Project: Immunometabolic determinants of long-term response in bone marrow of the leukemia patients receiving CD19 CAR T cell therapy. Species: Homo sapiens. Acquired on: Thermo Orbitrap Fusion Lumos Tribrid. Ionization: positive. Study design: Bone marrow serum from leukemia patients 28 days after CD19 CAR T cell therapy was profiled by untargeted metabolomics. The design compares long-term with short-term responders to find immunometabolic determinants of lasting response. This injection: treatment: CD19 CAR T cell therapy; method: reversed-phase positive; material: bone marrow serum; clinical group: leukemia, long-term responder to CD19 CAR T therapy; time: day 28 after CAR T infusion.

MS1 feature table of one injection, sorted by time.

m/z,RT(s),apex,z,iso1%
1371.958,732,1.4e6,1,50
178.288,733,2.3e6,-,-
736.543,734,3.7e6,1,57
925.270,734,2.9e6,1,80
878.281,734,1.5e6,1,88
1342.924,734,9.9e5,1,89
953.301,734,9.1e5,1,73
952.300,734,8.6e5,-,-
924.269,734,2.8e6,-,-
551.328,734,2.3e6,1,36
1370.955,734,1.3e6,-,-
495.265,734,1.2e6,1,37
128.107,734,9.8e5,-,-
248.059,734,8.0e5,-,-
355.070,735,1.8e6,1,22
429.089,735,9.8e5,-,-
371.101,735,9.7e5,-,-
445.120,735,9.2e5,-,-
926.605,735,8.6e5,1,72
730.245,735,3.5e6,1,65
706.496,736,3.2e6,1,50
681.996,736,8.7e5,-,-
721.507,736,8.5e5,-,-
111.092,736,1.6e6,-,-
112.087,736,1.4e6,-,-
110.071,736,1.4e6,-,-
703.507,736,9.6e5,2,71
637.469,737,1.6e6,2,73
659.482,737,1.2e6,2,70
615.456,738,1.4e6,2,99
593.442,738,1.4e6,2,66
429.373,738,3.8e6,-,-
430.380,738,3.3e6,1,27
571.429,738,1.6e6,2,70
549.416,739,1.4e6,-,-
527.403,740,1.0e6,2,52
505.390,740,7.8e5,2,51
126.103,743,1.2e6,-,-
586.438,743,1.0e6,1,35
112.087,744,1.2e6,-,-
111.092,744,1.2e6,-,-
110.071,744,1.1e6,-,-
321.315,744,8.3e5,-,-
178.288,744,1.4e6,-,-
630.191,744,9.6e5,-,-
909.258,746,8.2e5,-,-
285.095,749,8.0e5,-,-
123.080,753,5.5e6,-,-
908.258,753,1.5e6,-,-
582.593,753,1.1e6,1,38
559.517,754,1.3e6,-,-
478.301,755,1.1e6,-,-
266.166,755,8.5e5,-,-
778.228,757,9.5e5,1,51
339.179,757,7.8e5,-,-
178.287,757,2.0e6,-,-
1297.361,757,1.7e6,-,-
353.157,758,1.9e6,-,-
379.173,758,9.3e5,-,-
862.857,758,1.0e6,-,-
339.141,759,1.2e6,-,-
267.159,759,1.1e6,-,-
599.465,759,1.1e6,-,-
453.210,759,1.0e6,-,-
119.085,759,9.7e5,-,-
437.215,759,8.7e5,-,-
109.101,759,8.3e5,-,-
441.210,759,8.0e5,-,-
504.280,759,7.8e5,-,-
392.228,760,1.3e6,-,-
332.170,760,9.7e5,-,-
395.168,760,9.2e5,-,-
383.204,761,1.4e6,-,-
1222.343,761,1.3e6,-,-
397.183,761,1.3e6,-,-
1298.360,761,1.2e6,-,-
839.782,761,1.1e6,1,55
445.178,761,1.0e6,-,-
834.827,761,9.8e5,1,74
153.091,761,8.7e5,-,-
409.184,761,8.4e5,-,-
860.843,761,8.0e5,1,70
297.131,761,8.0e5,-,-
290.160,761,1.8e6,-,-
378.212,761,1.5e6,-,-
1294.362,761,1.5e6,1,128
121.101,761,1.5e6,-,-
334.186,761,1.4e6,-,-
411.199,761,1.4e6,-,-
139.075,761,1.4e6,-,-
601.480,761,1.3e6,1,51
316.176,761,1.1e6,-,-
1220.344,761,9.8e5,1,109
841.797,761,9.2e5,-,-
467.225,761,8.5e5,-,-
228.196,761,7.8e5,-,-
133.101,761,7.8e5,-,-
863.861,761,7.8e5,-,-
1296.362,762,2.2e6,-,-
1146.326,762,1.2e6,1,94
1223.342,762,1.1e6,1,69
436.254,762,8.4e5,-,-
619.491,763,4.2e6,1,39
137.096,763,2.1e6,-,-
169.086,763,1.6e6,-,-
804.817,763,8.2e5,-,-
178.289,765,2.4e6,-,-
907.259,765,1.7e6,-,-
383.168,765,8.6e5,-,-
126.103,766,1.7e6,-,-
295.116,766,1.3e6,-,-
110.071,766,1.0e6,-,-
455.225,766,9.1e5,-,-
355.173,767,7.9e5,-,-
367.173,767,1.8e6,-,-
274.165,767,1.6e6,-,-
377.167,767,1.3e6,-,-
341.157,767,9.2e5,-,-
906.258,768,2.0e6,-,-
337.162,768,1.3e6,-,-
381.188,769,1.9e6,-,-
195.123,769,1.3e6,-,-
283.154,769,9.2e5,-,-
295.152,769,8.9e5,-,-
309.131,770,1.2e6,-,-
325.163,770,9.5e5,-,-
483.257,770,8.0e5,-,-
323.147,772,1.7e6,-,-
724.528,772,1.2e6,-,-
425.215,772,1.1e6,-,-
1072.308,772,9.3e5,1,87
790.540,772,8.6e5,-,-
311.147,773,1.5e6,-,-
220.133,775,1.6e6,-,-
740.522,775,1.5e6,1,47
351.178,775,1.3e6,-,-
409.220,775,1.3e6,-,-
173.201,775,1.0e6,-,-
760.577,775,9.3e5,-,-
784.585,775,2.1e6,1,41
439.230,775,1.3e6,-,-
764.524,775,1.3e6,1,68
423.236,775,8.2e5,-,-
238.144,775,7.9e5,-,-
748.525,776,8.9e5,-,-
365.194,776,8.1e5,-,-
202.217,777,4.2e6,1,14
130.159,777,3.0e6,-,-
780.552,777,2.1e6,1,45
226.952,777,1.8e6,-,-
186.222,777,1.5e6,-,-
357.147,777,1.3e6,-,-
279.120,777,8.7e5,-,-
118.123,777,8.5e5,-,-
213.113,777,8.5e5,-,-
158.964,777,8.2e5,-,-
138.091,777,3.6e6,-,-
145.170,777,2.6e6,-,-
524.371,777,2.1e6,1,29
222.149,777,1.5e6,-,-
308.186,777,1.4e6,-,-
802.595,777,1.4e6,-,-
272.150,777,1.3e6,-,-
826.595,777,1.3e6,1,52
128.143,777,1.2e6,-,-
810.600,777,1.2e6,1,58
806.567,777,1.2e6,-,-
178.123,777,1.0e6,-,-
152.107,777,9.8e5,-,-
230.140,777,9.7e5,-,-
701.560,777,8.5e5,-,-
262.180,777,8.1e5,-,-
777.233,777,8.0e5,-,-
180.102,778,2.7e6,-,-
250.144,778,2.5e6,-,-
490.280,778,2.4e6,-,-
165.113,778,2.2e6,-,-
234.149,778,2.0e6,-,-
127.966,778,2.8e6,-,-
132.531,779,5.4e6,-,-
481.845,780,5.1e6,-,-
443.812,780,4.8e6,-,-
712.677,780,4.6e6,1,52
133.975,780,4.3e6,-,-
144.962,780,4.3e6,-,-
439.820,780,3.7e6,-,-
630.774,780,3.6e6,-,-
336.908,780,3.1e6,-,-
181.015,780,3.0e6,-,-
226.012,780,2.9e6,-,-
146.955,780,2.8e6,-,-
120.025,780,2.7e6,-,-
411.826,780,2.7e6,-,-
106.520,780,2.5e6,-,-
146.988,780,1.9e6,-,-
250.863,780,1.7e6,-,-
202.996,780,1.5e6,-,-
149.952,780,1.3e6,-,-
138.980,780,5.3e6,-,-
483.841,780,4.8e6,1,31
